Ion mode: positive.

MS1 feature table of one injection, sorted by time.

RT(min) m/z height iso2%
0.07 102.095 1.3e1 -
0.08 114.966 1.2e1 -
0.08 186.958 3.0e1 -
0.11 139.961 1.2e1 -
0.16 145.928 2.6e1 -
0.17 112.961 1.4e1 -
0.19 118.944 1.6e1 -
0.20 139.964 1.3e1 -
0.20 157.999 1.1e1 -
0.22 128.951 4.4e1 -
0.24 155.005 9.1e0 -
0.26 186.958 2.9e1 -
0.26 112.956 1.0e1 -
0.29 135.943 1.5e1 -
0.30 159.968 9.1e0 -
0.30 102.089 1.8e1 -
0.30 135.949 1.4e1 -
0.31 146.941 9.1e0 -
0.33 143.957 2.3e1 -
0.33 117.931 2.2e1 -
0.33 258.888 1.0e1 -
0.36 128.954 3.1e1 -
0.36 241.885 8.1e0 -
0.36 158.002 1.5e1 -
0.39 114.971 1.2e1 -
0.41 107.950 9.1e0 -
0.41 139.955 9.1e0 -
0.43 145.932 2.3e1 -
0.45 112.961 8.4e0 -
0.46 117.936 3.1e1 -
0.46 102.088 1.7e1 -
0.46 142.966 1.3e1 -
0.50 145.930 2.7e1 -
0.51 135.948 1.4e1 -
0.52 157.997 1.5e1 -
0.53 143.962 1.9e1 -
0.53 107.947 7.1e0 -
0.54 139.968 1.4e1 -
0.56 118.943 2.2e1 -
0.56 135.945 1.8e1 -
0.56 195.906 9.8e0 -
0.60 102.092 1.3e1 -
0.61 117.935 2.3e1 -
0.61 107.954 1.1e1 -
0.63 186.959 2.2e1 -
0.63 159.970 8.1e0 -
0.64 128.953 3.5e1 -
0.64 145.929 2.4e1 -
0.64 102.089 1.2e1 -
0.64 142.958 9.1e0 -
0.66 186.959 2.2e1 -
0.67 146.165 3.2e1 -
0.68 129.138 9.1e0 -
0.69 170.065 3.1e1 -
0.69 262.872 1.3e1 -
0.69 754.824 1.2e1 -
0.70 410.920 6.3e1 -
0.70 269.948 5.7e1 -
0.70 411.920 4.3e1 -
0.70 525.900 3.8e1 -
0.70 256.939 3.3e1 -
0.70 298.936 3.2e1 -
0.70 327.897 2.7e1 -
0.70 123.041 2.3e1 -
0.70 156.011 1.9e1 -
0.70 302.896 1.6e1 -
0.70 110.265 1.4e1 -
0.70 267.928 1.3e1 -
0.71 270.944 6.2e1 -
0.71 526.899 5.5e1 -
0.71 100.025 4.9e1 -
0.71 117.945 3.7e1 -
0.71 105.003 3.6e1 -
0.71 133.001 3.4e1 -
0.71 528.883 3.3e1 -
0.71 701.782 3.2e1 -
0.71 152.036 2.7e1 -
0.71 272.944 2.3e1 -
0.71 153.033 2.1e1 -
0.71 475.779 1.9e1 -
0.71 102.018 9.1e0 -
0.72 215.914 5.8e1 -
0.72 285.893 2.6e1 -
0.72 263.934 2.6e1 -
0.73 131.034 1.5e1 -
0.73 105.962 1.4e1 -
0.73 107.957 8.1e0 -
0.77 678.701 6.3e1 -
0.77 594.732 4.6e1 -
0.78 846.619 6.3e1 -
0.78 1134.465 5.9e1 -
0.78 956.551 5.6e1 -
0.78 1199.452 4.9e1 -
0.79 1168.431 5.6e1 -
0.79 1207.420 5.3e1 -
0.79 1204.408 5.2e1 -
0.79 1222.387 4.5e1 -
0.79 1241.430 4.3e1 -
0.79 1004.521 4.2e1 -
0.79 798.615 6.3e1 -
